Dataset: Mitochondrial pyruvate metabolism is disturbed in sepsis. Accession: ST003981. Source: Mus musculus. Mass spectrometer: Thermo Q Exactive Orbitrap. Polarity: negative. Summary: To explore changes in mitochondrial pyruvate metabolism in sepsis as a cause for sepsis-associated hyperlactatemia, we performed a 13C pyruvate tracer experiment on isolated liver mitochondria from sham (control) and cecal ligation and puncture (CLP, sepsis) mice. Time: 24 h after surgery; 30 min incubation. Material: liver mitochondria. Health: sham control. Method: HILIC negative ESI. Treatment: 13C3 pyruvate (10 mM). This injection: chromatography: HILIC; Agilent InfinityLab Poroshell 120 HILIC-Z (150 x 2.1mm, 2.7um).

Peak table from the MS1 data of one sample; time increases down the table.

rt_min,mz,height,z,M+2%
16.57,198.113,1.5e6,-,-
16.59,197.039,3.7e6,-,-
16.59,288.180,3.1e6,-,-
16.60,156.103,6.1e6,-,-
16.60,195.033,3.4e6,-,-
16.60,196.036,3.3e6,-,-
16.61,193.026,4.7e6,-,-
16.61,194.029,2.0e6,-,-
16.61,147.030,1.3e6,-,-
16.61,300.107,4.7e5,-,-
16.61,289.184,4.6e5,-,-
16.66,191.019,1.5e7,1,-
16.66,175.061,7.3e6,-,-
16.66,160.033,6.8e5,-,-
16.67,111.081,5.0e6,1,-
16.67,224.129,3.0e6,1,-
16.67,111.009,1.5e6,-,-
16.69,100.934,7.6e6,-,-
16.76,125.024,9.6e5,-,-
16.77,130.944,1.1e7,-,-
16.77,97.029,1.2e6,-,-
16.78,129.056,7.2e6,-,-
16.78,115.040,6.0e6,-,-
16.79,159.030,1.0e7,-,-
16.80,130.944,1.1e7,-,-
16.80,258.133,1.8e6,-,-
16.84,191.019,1.0e7,-,-
16.92,147.030,1.3e6,-,-
16.97,157.087,1.2e7,-,-
16.97,141.019,7.2e5,-,-
16.98,130.944,1.1e7,-,-
17.02,129.056,8.6e6,-,-
17.13,284.113,7.2e5,-,-
17.16,130.944,1.2e7,-,-
17.16,191.019,5.3e6,-,-
17.16,147.030,1.2e6,-,-
17.17,129.056,1.1e7,-,-
17.17,305.043,1.9e6,1,-
17.23,226.069,6.7e5,-,-
17.25,90.019,7.0e6,-,-
17.25,144.066,5.7e6,1,-
17.26,130.944,1.2e7,-,-
17.26,100.934,7.5e6,-,-
17.33,147.030,1.1e6,-,-
17.39,129.056,1.0e7,-,-
17.41,141.017,1.1e7,-,-
17.41,170.082,7.2e6,-,-
17.41,159.066,1.3e6,-,-
17.46,129.056,1.1e7,-,-
17.46,286.128,1.2e6,-,-
17.47,130.944,1.1e7,-,-
17.53,141.017,1.2e7,-,-
17.55,282.097,7.2e5,-,-
17.56,145.087,9.3e6,1,-
17.57,129.056,1.1e7,-,-
17.57,147.030,1.2e6,-,-
17.57,171.085,6.0e5,-,-
17.62,147.030,1.0e6,-,-
17.66,129.056,1.2e7,-,-
17.68,130.944,1.1e7,-,-
17.69,352.156,2.0e6,-,-
17.70,141.017,1.3e7,-,-
17.70,175.097,6.2e6,-,-
17.70,143.108,3.3e6,-,-
17.70,165.019,1.1e6,1,-
17.70,147.030,1.1e6,-,-
17.75,129.056,1.4e7,1,-
17.75,187.097,4.1e6,-,-
17.75,167.035,1.0e6,-,-
17.77,129.056,1.2e7,1,-
17.78,141.017,1.4e7,-,-
17.80,286.165,2.2e6,-,-
17.80,274.165,1.1e6,1,-
17.81,182.118,1.4e6,-,-
17.81,147.030,1.1e6,-,-
17.82,176.101,5.1e5,-,-
17.86,236.092,4.7e5,-,-
17.92,128.108,7.0e5,-,-
17.95,157.050,1.4e6,-,-
17.96,141.017,1.5e7,-,-
17.96,130.944,1.1e7,-,-
17.99,129.056,8.7e6,-,-
17.99,205.035,5.6e5,-,-
18.11,147.030,1.1e6,-,-
18.16,243.170,3.4e6,1,-
18.23,130.944,1.1e7,-,-
18.32,116.928,1.5e7,-,-
18.32,147.030,1.0e6,-,-
18.41,130.944,1.1e7,-,-
18.41,143.071,2.6e6,-,-
18.42,116.928,1.5e7,-,-
18.42,137.024,1.1e6,-,-
18.42,195.150,5.5e5,-,-
18.43,147.030,1.1e6,-,-
18.46,116.928,1.3e7,-,-
18.54,228.087,5.5e5,-,-
18.59,223.019,8.4e5,-,-
18.60,147.030,1.2e6,-,-
18.60,426.020,7.1e5,-,-
18.64,154.051,9.3e5,-,-
18.65,186.113,3.6e6,-,-
18.65,230.139,6.5e5,-,-
18.66,116.928,1.4e7,-,-
18.66,147.030,1.2e6,-,-
18.66,231.087,5.5e5,-,-
18.75,147.030,1.1e6,-,-
18.84,147.030,1.2e6,-,-
18.85,116.928,1.4e7,-,-
18.85,130.944,1.1e7,-,-
18.85,272.070,5.6e5,-,-
18.87,116.928,1.3e7,-,-
18.89,155.002,5.7e6,-,-
18.89,99.006,4.9e5,-,-
18.97,147.030,1.3e6,-,-
18.97,212.092,1.0e6,-,-
18.98,169.017,1.4e6,-,-
18.99,131.046,4.7e5,-,-
19.02,130.944,1.2e7,-,-
19.02,161.045,5.5e6,-,-
19.02,113.022,1.1e6,-,-
19.03,178.087,1.3e6,-,-
19.07,116.929,1.3e7,-,-
19.10,492.131,1.2e6,1,-
19.15,260.149,1.1e6,-,-
19.16,116.928,1.4e7,-,-
19.16,147.030,1.2e6,-,-
19.19,116.928,1.5e7,-,-
19.25,296.185,5.7e5,-,-
19.31,147.030,1.5e6,-,-
19.39,285.181,5.3e5,-,-
19.42,130.944,1.2e7,-,-
19.42,171.066,3.2e6,1,-
19.42,163.040,1.5e6,-,-
19.42,99.081,1.2e6,-,-
19.42,169.062,8.0e5,-,-
19.43,100.934,7.6e6,-,-
19.43,282.133,5.0e5,-,-
19.44,161.045,5.5e6,-,-
19.44,147.030,1.4e6,-,-
19.47,141.017,1.5e7,-,-
19.47,240.087,5.9e5,-,-
19.49,239.139,1.3e6,1,-
19.52,113.097,8.2e6,-,-
19.54,116.928,1.3e7,-,-
19.62,130.944,1.1e7,-,-
19.62,161.045,5.4e6,-,-
19.62,199.097,4.5e5,-,-
19.64,116.928,1.4e7,-,-
19.67,272.070,6.5e5,-,-
19.68,286.237,8.1e5,-,-
19.68,188.101,4.6e5,-,-
19.69,135.045,1.1e7,-,-
19.71,141.017,1.5e7,-,-
19.71,187.097,4.7e6,-,-
19.71,115.040,4.6e6,-,-
19.71,147.030,1.5e6,-,-
19.71,222.149,5.8e5,-,-
19.71,151.076,5.6e5,-,-
19.72,113.097,1.2e7,-,-
19.74,686.140,1.1e6,1,-
19.75,108.996,1.5e6,-,-
19.75,136.048,1.0e6,-,-
19.75,114.100,9.5e5,-,-
19.75,203.128,6.7e5,-,-
19.75,195.100,5.5e5,-,-
19.84,147.030,1.3e6,-,-
19.91,116.928,1.2e7,-,-
19.91,250.107,3.6e6,-,-
19.95,171.102,3.7e6,-,-
19.97,251.111,4.9e5,-,-
19.98,147.030,1.3e6,-,-
20.00,116.928,1.2e7,-,-
20.01,141.017,1.5e7,-,-
20.02,130.944,1.2e7,-,-
20.03,100.077,5.1e5,-,-
20.14,116.928,1.4e7,-,-
20.15,214.108,2.6e6,-,-
20.16,169.087,1.3e6,-,-
20.16,147.041,1.1e6,-,-
20.16,621.037,5.5e5,-,-
20.18,130.944,1.2e7,-,-
20.18,147.030,1.5e6,-,-
20.22,154.124,1.1e6,-,-
20.22,125.097,8.9e5,-,-
20.24,256.227,8.5e5,-,-
20.25,130.944,1.2e7,1,-
20.26,141.017,1.4e7,-,-
20.26,116.928,1.3e7,-,-
20.33,116.928,1.4e7,-,-
20.33,130.944,1.3e7,-,-
20.33,189.076,5.9e5,-,-
20.33,201.132,4.8e5,-,-
20.36,141.017,1.3e7,-,-
20.37,116.928,1.3e7,-,-
20.37,200.129,4.7e6,-,-
20.43,130.944,1.3e7,-,-
20.45,116.928,1.2e7,-,-
20.47,159.102,1.3e7,-,-
20.52,147.030,1.6e6,-,-
20.52,272.113,1.0e6,-,-
20.53,303.137,1.4e6,1,-
20.56,147.030,1.6e6,-,-
20.63,784.147,4.4e6,1,8
20.64,638.030,6.1e6,1,5
20.66,191.019,2.5e6,1,-
20.66,134.895,5.6e5,-,-
20.67,141.017,1.1e7,-,-
20.68,182.118,6.1e6,1,-
20.68,318.510,1.7e6,-,-
20.68,88.988,9.4e5,-,-
20.72,660.012,6.5e5,-,-
20.73,505.988,4.5e5,-,-
20.75,277.154,1.7e6,1,-
20.79,142.124,8.5e6,-,-
20.80,116.928,1.2e7,-,-
20.80,241.105,1.2e6,-,-
20.83,160.106,1.1e7,1,-
20.84,142.124,9.0e6,-,-
20.88,116.928,1.2e7,-,-
20.88,141.017,1.1e7,-,-
20.88,184.097,3.3e6,1,-
20.89,295.201,7.8e5,1,-
20.90,160.106,9.8e6,-,-
20.90,339.227,2.0e6,-,-
20.90,730.157,1.6e6,1,-
20.91,143.127,1.2e6,-,-
20.95,142.124,1.4e7,-,-
20.95,186.113,7.0e6,-,-
20.95,279.206,3.3e6,1,-
20.95,168.066,1.2e6,-,-
20.95,122.061,7.3e5,-,-
20.95,137.084,6.0e5,-,-
20.96,256.118,2.1e6,1,-
20.97,168.103,8.3e5,-,-
20.98,187.117,7.3e5,-,-
21.00,253.118,6.0e5,-,-
21.04,313.212,1.5e6,-,-
21.04,144.103,8.6e5,-,-
21.05,371.536,5.0e5,-,-
21.06,424.153,5.3e5,-,-
21.12,130.944,1.3e7,-,-
21.12,116.928,1.2e7,-,-
21.13,185.027,5.0e6,1,-
21.15,744.082,1.0e6,-,-
21.15,302.196,7.2e5,-,-
21.15,652.046,6.2e5,-,-
21.16,212.165,3.8e6,1,-
21.18,253.191,7.2e5,-,-
21.22,272.186,1.9e6,-,-
21.22,187.061,1.1e6,-,-
21.23,147.030,1.5e6,-,-
21.23,326.195,1.2e6,-,-
21.24,130.944,1.4e7,1,-
21.24,116.928,1.2e7,-,-
21.24,161.045,5.7e6,-,-
21.25,243.123,8.2e5,-,-
21.28,227.128,2.2e6,-,-
21.29,312.180,8.3e5,-,-
21.29,245.138,4.6e5,-,-
21.32,116.928,1.2e7,-,-
21.33,130.944,1.5e7,-,-
21.33,239.089,8.2e5,-,-
21.34,252.123,1.4e6,1,-
21.34,246.134,8.8e5,-,-
21.34,271.154,6.5e5,-,-
21.34,215.092,5.6e5,-,-
21.35,286.237,1.9e6,1,-
21.35,352.156,1.6e6,-,-
21.38,116.928,1.4e7,-,-
21.38,113.097,8.9e6,1,-
21.38,143.071,2.9e6,1,-
21.38,214.144,2.6e6,-,-
21.42,100.934,9.4e6,-,-
21.42,115.040,5.0e6,-,-
21.42,155.071,4.2e6,-,-
21.43,130.944,1.5e7,-,-
21.43,210.149,1.2e7,1,-
21.43,90.019,6.5e6,-,-
21.43,269.113,6.5e5,-,-
21.47,214.108,2.4e6,-,-
21.47,130.087,6.5e5,-,-
21.52,244.154,1.2e7,1,-
21.61,298.237,6.8e5,-,-
21.61,174.077,6.2e5,-,-
21.62,298.128,6.8e5,-,-
21.66,173.082,3.2e6,-,-
21.69,821.182,1.3e6,1,-
21.70,128.108,2.1e6,-,-
21.70,153.056,2.0e6,-,-
21.70,395.147,7.0e5,-,-
21.73,172.106,4.7e5,-,-
21.74,242.103,8.6e5,-,-
21.75,184.097,4.7e6,-,-
21.75,134.895,4.8e5,-,-
21.75,422.202,4.5e5,-,-
21.76,130.944,1.3e7,-,-
21.76,171.102,5.0e6,-,-
21.76,216.123,1.3e6,1,-
21.76,464.104,6.0e5,1,-
21.78,277.154,1.4e6,1,-
21.78,441.296,5.0e5,-,-
21.81,130.944,1.3e7,-,-
21.81,274.165,1.7e6,-,-
21.85,317.206,5.7e5,-,-
21.86,280.154,9.0e5,-,-
21.88,156.103,1.3e7,1,-
21.88,192.139,1.5e6,1,-
21.88,264.136,7.8e5,-,-
21.89,288.180,1.2e7,-,-
21.89,230.139,1.3e6,1,-
21.92,289.184,1.8e6,-,-
22.00,211.097,5.3e5,-,-
22.02,194.118,6.8e5,-,-
22.05,130.944,1.3e7,-,-
22.08,311.138,6.4e5,-,-
22.08,337.284,4.6e5,-,-
22.13,272.186,5.8e6,1,-
22.13,284.222,4.0e6,1,-
22.20,325.248,5.2e5,-,-
22.21,158.118,7.1e6,-,-
22.21,230.103,5.5e6,1,-
22.21,268.118,3.5e6,1,-
22.21,185.082,3.2e6,-,-
22.21,198.113,2.3e6,-,-
22.21,168.139,2.0e6,1,-
22.21,125.061,2.0e6,-,-
22.21,199.097,8.1e5,-,-
22.21,273.181,6.2e5,-,-
22.25,159.122,6.1e5,-,-
22.26,231.171,5.4e5,-,-
22.27,227.176,1.4e6,1,-
22.27,154.124,8.0e5,-,-
22.27,767.109,7.2e5,-,-
22.28,196.061,4.3e6,1,-
22.28,286.237,2.4e6,1,-
22.28,174.113,1.3e6,-,-
22.28,383.050,4.6e5,-,-
22.29,224.129,4.4e6,1,-
22.29,226.108,1.6e6,-,-
22.29,201.124,1.4e6,-,-
22.31,766.106,2.7e6,-,-
22.33,382.548,1.9e6,-,-
22.33,255.134,7.1e5,-,-
22.39,116.928,1.0e7,-,-
22.42,130.944,1.5e7,1,-
22.42,240.123,5.2e6,1,-
22.42,142.087,4.1e6,1,-
22.42,168.989,1.2e6,-,-
22.42,237.160,1.0e6,-,-
22.42,212.979,7.0e5,-,-
22.49,283.117,1.1e6,-,-
22.50,213.124,2.5e6,1,-
22.50,283.165,5.7e5,-,-
22.51,314.268,7.5e5,-,-
22.51,254.085,7.5e5,-,-
22.51,274.201,1.3e6,-,-
22.54,266.139,1.4e6,1,-
22.59,209.165,7.6e6,-,-
22.59,404.557,2.4e6,-,-
22.60,201.076,2.0e6,-,-
22.61,810.122,5.8e6,1,4
22.61,191.019,1.4e6,-,-
22.61,808.116,9.6e5,1,-
22.62,210.169,9.4e5,-,-
22.62,832.104,5.5e5,-,-
22.65,271.246,9.7e5,-,-
22.65,405.059,5.7e5,-,-
22.68,271.056,6.0e5,-,-
22.68,209.129,6.0e5,-,-
22.69,116.928,1.1e7,-,-
22.69,270.243,5.9e6,-,-
22.69,185.129,1.3e6,-,-
22.69,261.152,1.1e6,-,-
22.69,99.009,1.1e6,-,-
22.69,212.137,8.7e5,-,-
22.72,356.205,7.8e5,-,-
22.75,264.123,1.2e6,1,-
22.76,228.159,1.5e7,1,-
22.76,214.144,1.4e7,-,-
22.76,260.149,8.0e6,-,-
22.76,169.050,4.8e5,-,-
22.76,99.009,9.8e5,-,-
22.77,302.159,1.0e6,-,-
22.78,178.087,1.0e6,-,-
22.78,280.112,5.2e5,-,-
22.79,90.019,5.9e6,-,-
22.80,86.061,5.0e5,-,-
22.81,278.115,1.6e6,-,-
22.81,358.057,5.6e5,-,-
22.81,501.281,4.5e5,-,-
22.82,127.076,5.2e6,-,-
22.82,183.102,3.1e6,-,-
22.82,142.095,2.0e6,-,-
22.82,115.076,2.0e6,-,-
22.83,85.029,2.2e6,-,-
22.83,99.009,1.0e6,-,-
22.84,330.154,6.8e5,-,-
22.84,139.113,6.3e5,-,-
22.85,284.185,2.7e6,1,-
22.85,113.061,2.6e6,-,-
